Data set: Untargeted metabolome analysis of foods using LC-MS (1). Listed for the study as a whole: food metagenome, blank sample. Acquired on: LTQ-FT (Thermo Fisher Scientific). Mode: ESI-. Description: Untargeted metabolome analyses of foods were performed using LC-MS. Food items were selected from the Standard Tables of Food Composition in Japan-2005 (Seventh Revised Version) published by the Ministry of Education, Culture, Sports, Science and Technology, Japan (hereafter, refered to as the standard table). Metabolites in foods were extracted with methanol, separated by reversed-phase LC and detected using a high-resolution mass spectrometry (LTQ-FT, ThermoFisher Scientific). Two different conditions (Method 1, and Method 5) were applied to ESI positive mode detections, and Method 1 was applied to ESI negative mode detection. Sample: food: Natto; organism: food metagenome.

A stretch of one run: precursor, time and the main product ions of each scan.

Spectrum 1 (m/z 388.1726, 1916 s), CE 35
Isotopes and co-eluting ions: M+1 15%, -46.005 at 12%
mass/charge | RelativeIntensity
:--- | :---
127.9184 | 44
241.2316 | 409
286.3059 | 64
343.2460 | 999
344.3253 | 152
352.2668 | 83
369.3080 | 40
370.3043 | 131

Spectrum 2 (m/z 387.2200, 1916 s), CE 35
mass/charge | RelativeIntensity
:--- | :---
286.2788 | 70
343.2404 | 999
369.2279 | 36

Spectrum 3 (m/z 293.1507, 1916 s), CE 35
mass/charge | RelativeIntensity
:--- | :---
119.0206 | 43
127.9493 | 33
129.0665 | 126
163.0053 | 43
164.0444 | 42
179.9734 | 210
187.1371 | 115
249.1445 | 209
275.0768 | 999

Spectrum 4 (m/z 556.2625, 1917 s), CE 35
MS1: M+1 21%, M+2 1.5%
mass/charge | RelativeIntensity
:--- | :---
298.2849 | 31
372.1826 | 38
409.2827 | 322
410.3715 | 59
427.3112 | 326
428.4105 | 137
520.2452 | 102
521.2247 | 31
538.3282 | 999
539.3945 | 313

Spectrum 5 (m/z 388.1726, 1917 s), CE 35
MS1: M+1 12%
mass/charge | RelativeIntensity
:--- | :---
127.9211 | 38
241.1651 | 436
286.1753 | 87
343.2541 | 999
344.3684 | 136
352.2065 | 62
369.3287 | 48
370.2812 | 116

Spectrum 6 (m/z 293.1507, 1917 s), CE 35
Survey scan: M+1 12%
mass/charge | RelativeIntensity
:--- | :---
119.0063 | 44
128.9859 | 138
162.9933 | 74
164.1108 | 63
180.0135 | 268
187.0978 | 147
249.2184 | 234
275.1044 | 999

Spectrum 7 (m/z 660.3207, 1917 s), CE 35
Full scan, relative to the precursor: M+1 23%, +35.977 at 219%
mass/charge | RelativeIntensity
:--- | :---
598.3587 | 62
625.4199 | 66
641.6758 | 107
642.3913 | 999
643.2960 | 68

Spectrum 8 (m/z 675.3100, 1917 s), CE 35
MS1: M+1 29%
mass/charge | RelativeIntensity
:--- | :---
388.2530 | 261
427.3225 | 38
457.2517 | 111
499.3581 | 65
627.4590 | 161
630.3449 | 45
639.3735 | 42
645.3591 | 999
656.3629 | 342
657.3606 | 458

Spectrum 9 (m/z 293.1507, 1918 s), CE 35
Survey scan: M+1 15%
mass/charge | RelativeIntensity
:--- | :---
119.0340 | 65
128.1017 | 31
129.1147 | 136
162.9840 | 65
164.0606 | 59
180.0159 | 357
187.1589 | 174
249.2166 | 283
275.1203 | 999

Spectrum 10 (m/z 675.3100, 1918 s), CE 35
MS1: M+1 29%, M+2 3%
mass/charge | RelativeIntensity
:--- | :---
388.2810 | 334
427.3149 | 47
457.3273 | 96
499.3292 | 51
627.4620 | 174
630.4347 | 33
631.4704 | 35
639.4172 | 40
645.3497 | 999
656.4457 | 389
657.3488 | 539
665.5273 | 38

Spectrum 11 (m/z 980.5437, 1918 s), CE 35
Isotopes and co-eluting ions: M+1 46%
mass/charge | RelativeIntensity
:--- | :---
551.4279 | 46
918.4584 | 64
936.5962 | 30
962.5036 | 999

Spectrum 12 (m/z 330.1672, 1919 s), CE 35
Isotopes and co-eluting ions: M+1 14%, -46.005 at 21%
mass/charge | RelativeIntensity
:--- | :---
127.9186 | 68
199.1101 | 144
223.1060 | 230
243.2383 | 175
268.1969 | 82
286.2113 | 52
300.1982 | 642
312.1810 | 999

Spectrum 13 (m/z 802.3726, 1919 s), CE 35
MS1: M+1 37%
mass/charge | RelativeIntensity
:--- | :---
441.3129 | 42
521.2708 | 71
757.4141 | 99
758.5562 | 51
784.3210 | 999

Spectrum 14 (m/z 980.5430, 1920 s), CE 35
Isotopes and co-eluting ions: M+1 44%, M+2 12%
mass/charge | RelativeIntensity
:--- | :---
551.3435 | 40
918.5494 | 64
936.5994 | 38
962.5480 | 999

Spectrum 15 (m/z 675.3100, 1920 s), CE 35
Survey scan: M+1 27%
mass/charge | RelativeIntensity
:--- | :---
371.2823 | 35
388.2727 | 296
427.3097 | 37
457.3774 | 93
499.2996 | 54
627.3493 | 197
630.3915 | 47
631.4823 | 43
639.3719 | 36
645.4811 | 999
656.3414 | 368
657.3408 | 575
665.6296 | 51

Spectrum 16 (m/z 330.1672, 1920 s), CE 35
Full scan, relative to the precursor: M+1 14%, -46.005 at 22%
mass/charge | RelativeIntensity
:--- | :---
103.9059 | 36
128.0062 | 50
199.1201 | 153
223.1596 | 209
225.2131 | 33
243.2314 | 302
268.1790 | 160
285.2568 | 31
286.2748 | 78
300.2217 | 999
312.1797 | 957

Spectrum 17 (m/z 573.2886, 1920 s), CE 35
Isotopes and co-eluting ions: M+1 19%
mass/charge | RelativeIntensity
:--- | :---
511.3252 | 62
529.4048 | 53
554.5046 | 84
555.3472 | 999

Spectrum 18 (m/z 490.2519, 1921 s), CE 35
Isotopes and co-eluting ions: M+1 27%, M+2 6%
mass/charge | RelativeIntensity
:--- | :---
402.3394 | 70
416.3521 | 60
446.3799 | 999
460.3546 | 102
472.3776 | 43

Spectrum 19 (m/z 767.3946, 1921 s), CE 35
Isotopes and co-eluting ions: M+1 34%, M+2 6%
mass/charge | RelativeIntensity
:--- | :---
422.4393 | 46
423.3641 | 263
450.4048 | 87
489.3953 | 129
490.4741 | 63
505.4386 | 95
533.3774 | 375
551.4592 | 320
558.4600 | 41
590.3112 | 86
602.5486 | 90
680.5070 | 556
705.4932 | 540
719.5067 | 85
737.4748 | 134
749.4109 | 999
750.4722 | 31

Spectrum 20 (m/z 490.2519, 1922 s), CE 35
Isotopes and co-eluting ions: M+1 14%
mass/charge | RelativeIntensity
:--- | :---
402.2788 | 82
416.3946 | 64
446.2772 | 999
460.3548 | 99
472.3790 | 48

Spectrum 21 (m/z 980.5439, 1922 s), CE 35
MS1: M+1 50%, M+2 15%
mass/charge | RelativeIntensity
:--- | :---
471.3115 | 30
551.3972 | 48
918.5408 | 64
936.4988 | 46
962.4861 | 999

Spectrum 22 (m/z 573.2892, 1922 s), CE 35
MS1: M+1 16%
mass/charge | RelativeIntensity
:--- | :---
511.4055 | 59
529.3942 | 41
555.2933 | 999

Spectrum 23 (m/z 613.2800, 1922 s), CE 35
mass/charge | RelativeIntensity
:--- | :---
355.3275 | 37
466.2910 | 254
483.4160 | 45
484.4244 | 50
568.3808 | 106
569.3842 | 206
570.4482 | 45
577.4127 | 91
582.5031 | 77
594.3580 | 201
595.3729 | 999

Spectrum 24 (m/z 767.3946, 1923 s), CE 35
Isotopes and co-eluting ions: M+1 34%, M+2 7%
mass/charge | RelativeIntensity
:--- | :---
422.4151 | 37
423.3633 | 234
450.4142 | 98
489.4163 | 137
490.4277 | 69
505.4561 | 104
533.3322 | 388
551.4529 | 319
558.4024 | 55
590.3043 | 97
602.3398 | 81
635.3948 | 35
680.3835 | 654
705.4620 | 588
719.4003 | 100
732.4501 | 43
737.5175 | 118
748.7209 | 115
749.3807 | 999

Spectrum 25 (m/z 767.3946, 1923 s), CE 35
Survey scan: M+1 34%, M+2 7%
mass/charge | RelativeIntensity
:--- | :---
423.4122 | 305
424.4086 | 85
450.3901 | 113
489.4436 | 171
490.4297 | 124
505.3898 | 115
533.3557 | 438
534.4282 | 170
551.4571 | 292
552.4310 | 128
590.3484 | 96
602.3987 | 104
603.3678 | 59
680.4648 | 532
681.5139 | 272
705.4705 | 465
706.4305 | 305
719.3932 | 93
737.3901 | 130
738.5506 | 80
749.4194 | 999
750.4024 | 722

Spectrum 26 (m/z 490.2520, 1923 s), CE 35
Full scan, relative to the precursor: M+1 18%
mass/charge | RelativeIntensity
:--- | :---
402.3282 | 74
416.3558 | 68
446.2779 | 999
460.2522 | 102
472.2935 | 43

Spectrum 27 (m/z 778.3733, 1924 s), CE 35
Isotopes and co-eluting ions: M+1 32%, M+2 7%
mass/charge | RelativeIntensity
:--- | :---
585.4161 | 199
628.5804 | 44
629.4664 | 126
647.4277 | 100
660.5449 | 33
673.5189 | 56
690.3721 | 90
691.5148 | 173
704.4924 | 161
716.4412 | 62
734.3987 | 999
748.3329 | 212
759.5848 | 125
760.4858 | 260

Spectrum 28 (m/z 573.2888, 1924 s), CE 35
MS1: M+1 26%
mass/charge | RelativeIntensity
:--- | :---
511.3452 | 55
529.3436 | 46
542.3287 | 31
554.4282 | 51
555.3307 | 999

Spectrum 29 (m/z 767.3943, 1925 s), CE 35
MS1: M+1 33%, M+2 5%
mass/charge | RelativeIntensity
:--- | :---
422.4125 | 33
423.4108 | 201
450.4365 | 71
489.4227 | 119
490.4838 | 50
505.5158 | 73
533.3275 | 321
551.4219 | 261
558.4777 | 48
590.3651 | 65
602.4205 | 78
680.4423 | 505
705.4964 | 534
719.3332 | 85
737.4691 | 92
749.3669 | 999
750.4344 | 37

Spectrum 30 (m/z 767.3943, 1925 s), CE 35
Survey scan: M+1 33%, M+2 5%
mass/charge | RelativeIntensity
:--- | :---
423.3663 | 274
424.3520 | 106
450.3024 | 106
489.4052 | 143
490.4717 | 125
505.3554 | 120
533.3849 | 429
534.4073 | 206
551.4193 | 226
552.5026 | 131
590.3455 | 60
602.4029 | 124
680.4618 | 501
681.4139 | 300
705.4629 | 470
706.5873 | 322
719.4155 | 74
720.4767 | 72
737.3954 | 128
738.4581 | 67
749.4393 | 999
750.3740 | 812

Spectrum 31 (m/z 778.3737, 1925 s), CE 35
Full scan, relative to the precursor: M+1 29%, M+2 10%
mass/charge | RelativeIntensity
:--- | :---
585.3535 | 176
628.5103 | 40
629.4871 | 122
647.4469 | 101
660.4107 | 44
673.5052 | 63
690.4064 | 97
691.5184 | 167
704.4684 | 156
716.3807 | 47
734.3936 | 999
748.4058 | 171
759.4595 | 96
760.5547 | 276

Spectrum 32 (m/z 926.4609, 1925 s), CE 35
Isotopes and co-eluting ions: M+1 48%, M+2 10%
mass/charge | RelativeIntensity
:--- | :---
411.3694 | 79
621.3537 | 65
749.5280 | 168
767.5025 | 243
779.4689 | 125
797.4551 | 999
882.4921 | 37
896.5338 | 444
907.4681 | 38
908.4288 | 281
909.4955 | 62

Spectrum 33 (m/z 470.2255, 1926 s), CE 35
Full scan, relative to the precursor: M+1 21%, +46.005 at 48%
mass/charge | RelativeIntensity
:--- | :---
284.2113 | 60
298.2324 | 38
364.2375 | 200
382.2621 | 33
396.2863 | 49
426.2893 | 32
452.2521 | 999
453.3985 | 45

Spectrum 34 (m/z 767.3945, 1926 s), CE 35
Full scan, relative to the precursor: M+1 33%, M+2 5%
mass/charge | RelativeIntensity
:--- | :---
423.3896 | 269
424.4406 | 85
450.3542 | 84
489.4028 | 135
490.4766 | 108
505.4064 | 92
533.3359 | 382
534.3557 | 137
551.4553 | 255
552.5256 | 109
590.3860 | 62
602.3719 | 97
680.4595 | 534
681.4910 | 291
705.5621 | 477
706.6030 | 243
719.4263 | 79
720.4874 | 45
737.3605 | 138
738.4384 | 52
749.3810 | 999
750.3989 | 765

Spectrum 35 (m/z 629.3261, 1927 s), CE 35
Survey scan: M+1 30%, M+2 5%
mass/charge | RelativeIntensity
:--- | :---
397.2863 | 49
463.3013 | 53
480.4153 | 32
498.3480 | 86
514.4477 | 36
532.3660 | 42
576.3488 | 189
584.3580 | 124
585.3887 | 75
593.3482 | 51
594.3954 | 999
610.8393 | 367
611.4641 | 736
612.4313 | 217

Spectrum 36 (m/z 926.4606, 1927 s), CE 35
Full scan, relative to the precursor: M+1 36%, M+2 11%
mass/charge | RelativeIntensity
:--- | :---
411.3320 | 88
621.4348 | 81
749.3978 | 184
767.5081 | 278
779.5264 | 175
797.5383 | 999
881.5458 | 34
896.4713 | 499
907.4882 | 50
908.5034 | 240
909.5176 | 80

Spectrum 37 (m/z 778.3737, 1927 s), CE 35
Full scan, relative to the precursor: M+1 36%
mass/charge | RelativeIntensity
:--- | :---
585.3578 | 180
628.5724 | 37
629.4016 | 132
647.3939 | 113
660.3387 | 49
673.3371 | 54
690.3506 | 91
691.4907 | 135
704.4468 | 184
716.3091 | 60
734.3908 | 999
747.8099 | 50
748.4215 | 171
760.4518 | 326

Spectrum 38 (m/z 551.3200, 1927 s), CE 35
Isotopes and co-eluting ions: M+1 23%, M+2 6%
mass/charge | RelativeIntensity
:--- | :---
339.3748 | 31
490.4330 | 32
507.4084 | 63
533.3589 | 999

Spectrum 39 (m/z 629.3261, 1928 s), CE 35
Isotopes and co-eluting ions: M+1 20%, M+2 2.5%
mass/charge | RelativeIntensity
:--- | :---
397.3970 | 58
463.2188 | 54
480.3048 | 39
498.3024 | 88
576.3470 | 216
584.4407 | 87
585.4261 | 59
587.4178 | 33
593.3528 | 61
594.4446 | 999
610.4836 | 133
611.3636 | 969
612.4025 | 254

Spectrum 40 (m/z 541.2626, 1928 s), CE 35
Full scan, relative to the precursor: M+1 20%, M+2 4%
mass/charge | RelativeIntensity
:--- | :---
184.0644 | 61
243.1420 | 32
313.2211 | 32
331.1715 | 56
394.3419 | 78
395.3081 | 39
412.3361 | 999
424.2639 | 40
479.2905 | 31
497.4688 | 83
507.2891 | 36
511.4662 | 590
523.2684 | 635
524.3265 | 199

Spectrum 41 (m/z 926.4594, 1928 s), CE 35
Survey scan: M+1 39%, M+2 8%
mass/charge | RelativeIntensity
:--- | :---
411.3468 | 63
621.4152 | 79
669.4052 | 30
749.4567 | 166
767.5187 | 251
779.4852 | 140
797.5118 | 999
896.4953 | 414
907.6518 | 38
908.4654 | 231
909.5313 | 72

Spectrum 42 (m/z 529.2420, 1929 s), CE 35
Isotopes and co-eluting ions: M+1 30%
mass/charge | RelativeIntensity
:--- | :---
485.3564 | 41
511.2209 | 999

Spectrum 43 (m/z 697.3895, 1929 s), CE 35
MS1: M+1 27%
mass/charge | RelativeIntensity
:--- | :---
398.4206 | 93
511.4125 | 144
591.4564 | 263
678.5529 | 183
679.4077 | 999

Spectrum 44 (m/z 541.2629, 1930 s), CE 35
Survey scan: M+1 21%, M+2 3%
mass/charge | RelativeIntensity
:--- | :---
184.0979 | 44
394.3090 | 60
395.2332 | 50
412.2967 | 999
497.4294 | 71
507.2828 | 38
511.4152 | 319
523.2558 | 550
524.3760 | 150

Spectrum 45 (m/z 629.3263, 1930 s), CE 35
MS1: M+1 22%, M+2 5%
mass/charge | RelativeIntensity
:--- | :---
397.2744 | 45
463.3104 | 60
480.2617 | 30
498.3116 | 59
532.3093 | 39
576.3350 | 185
584.4344 | 66
585.5212 | 35
594.3077 | 999
610.5974 | 144
611.4037 | 906
612.3576 | 210

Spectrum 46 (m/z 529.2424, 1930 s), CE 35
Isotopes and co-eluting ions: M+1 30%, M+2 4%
mass/charge | RelativeIntensity
:--- | :---
485.4064 | 34
511.2692 | 999

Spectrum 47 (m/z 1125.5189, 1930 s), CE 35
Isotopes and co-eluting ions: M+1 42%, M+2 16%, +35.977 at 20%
mass/charge | RelativeIntensity
:--- | :---
567.3851 | 31
584.3458 | 38
795.3361 | 79
1063.5417 | 32
1081.0684 | 43
1081.6985 | 98
1107.4215 | 999

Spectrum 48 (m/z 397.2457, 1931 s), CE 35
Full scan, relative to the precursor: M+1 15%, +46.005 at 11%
mass/charge | RelativeIntensity
:--- | :---
185.0289 | 999
211.0499 | 109

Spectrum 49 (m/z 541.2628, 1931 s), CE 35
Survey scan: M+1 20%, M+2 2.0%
mass/charge | RelativeIntensity
:--- | :---
183.9669 | 43
243.0888 | 32
394.2227 | 38
395.3546 | 44
412.2767 | 999
497.3867 | 75
506.4106 | 47
507.3683 | 34
511.4700 | 247
523.2787 | 631
524.2744 | 147

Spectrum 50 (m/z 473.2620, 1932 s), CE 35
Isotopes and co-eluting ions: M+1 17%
mass/charge | RelativeIntensity
:--- | :---
185.0711 | 211
223.1765 | 260
229.0510 | 404
243.1269 | 102
354.3807 | 37
357.0861 | 65
358.1483 | 35
372.2845 | 999
411.3305 | 857
428.4743 | 297
429.3407 | 605
437.2769 | 31
442.2837 | 64
443.3808 | 35
454.3262 | 281
455.2538 | 510

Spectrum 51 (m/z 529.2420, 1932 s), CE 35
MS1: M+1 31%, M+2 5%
mass/charge | RelativeIntensity
:--- | :---
485.3713 | 40
511.2542 | 999

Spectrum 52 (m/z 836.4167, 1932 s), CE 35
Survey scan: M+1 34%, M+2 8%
mass/charge | RelativeIntensity
:--- | :---
553.3070 | 67
805.5179 | 80
818.3561 | 999

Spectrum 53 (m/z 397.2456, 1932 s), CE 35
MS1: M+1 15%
mass/charge | RelativeIntensity
:--- | :---
185.0027 | 999
211.0996 | 87

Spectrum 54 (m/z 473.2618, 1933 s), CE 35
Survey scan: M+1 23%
mass/charge | RelativeIntensity
:--- | :---
185.0124 | 280
223.1588 | 291
229.1207 | 414
243.1396 | 138
354.2538 | 34
357.3396 | 59
358.2606 | 59
371.6996 | 52
372.3741 | 999
411.2605 | 873
428.3405 | 246
429.2913 | 616
442.3856 | 79
443.4025 | 38
454.3178 | 260
455.2808 | 629

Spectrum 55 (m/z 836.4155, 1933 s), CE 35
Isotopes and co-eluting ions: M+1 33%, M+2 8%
mass/charge | RelativeIntensity
:--- | :---
553.3882 | 62
805.5339 | 79
818.4042 | 999

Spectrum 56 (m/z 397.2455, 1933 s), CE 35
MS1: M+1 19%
mass/charge | RelativeIntensity
:--- | :---
185.1239 | 999
211.1210 | 92

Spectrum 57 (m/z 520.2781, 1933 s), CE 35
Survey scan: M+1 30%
mass/charge | RelativeIntensity
:--- | :---
338.3199 | 55
502.3123 | 999

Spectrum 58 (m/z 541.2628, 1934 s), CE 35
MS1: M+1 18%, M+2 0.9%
mass/charge | RelativeIntensity
:--- | :---
184.0729 | 46
395.3766 | 46
412.3035 | 999
413.3163 | 203
427.2994 | 34
497.3812 | 38
507.3104 | 41
511.3538 | 147
512.3671 | 48
523.2969 | 565
524.2863 | 290
525.3848 | 44

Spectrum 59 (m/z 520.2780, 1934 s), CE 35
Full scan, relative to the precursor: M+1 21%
mass/charge | RelativeIntensity
:--- | :---
338.3044 | 55
502.3369 | 999

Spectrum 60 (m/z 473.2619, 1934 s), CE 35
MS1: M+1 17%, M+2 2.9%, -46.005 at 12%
mass/charge | RelativeIntensity
:--- | :---
185.0705 | 290
223.0689 | 300
229.1353 | 430
243.2188 | 91
340.3396 | 32
343.2516 | 31
357.2318 | 80
358.2374 | 48
372.2344 | 999
411.3193 | 998
428.3217 | 340
429.3964 | 702
438.2926 | 31
442.3173 | 72
443.3520 | 49
454.4680 | 208
455.2561 | 535

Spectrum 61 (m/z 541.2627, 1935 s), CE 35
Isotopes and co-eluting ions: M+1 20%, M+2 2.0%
mass/charge | RelativeIntensity
:--- | :---
184.0831 | 53
394.2906 | 40
395.3003 | 41
412.2861 | 999
413.3828 | 212
497.3716 | 58
507.2827 | 41
511.4457 | 110
512.4263 | 43
523.3132 | 545
524.3282 | 300
525.3997 | 55

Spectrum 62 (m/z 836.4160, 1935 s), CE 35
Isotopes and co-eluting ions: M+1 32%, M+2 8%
mass/charge | RelativeIntensity
:--- | :---
553.3615 | 58
805.5183 | 65
818.3602 | 999

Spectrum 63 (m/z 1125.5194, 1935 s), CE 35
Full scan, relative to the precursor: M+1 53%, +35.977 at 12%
mass/charge | RelativeIntensity
:--- | :---
584.2922 | 64
681.1807 | 36
795.4277 | 76
952.5789 | 31
1080.6001 | 42
1081.6720 | 37
1090.4197 | 49
1107.4401 | 999
1108.5442 | 62
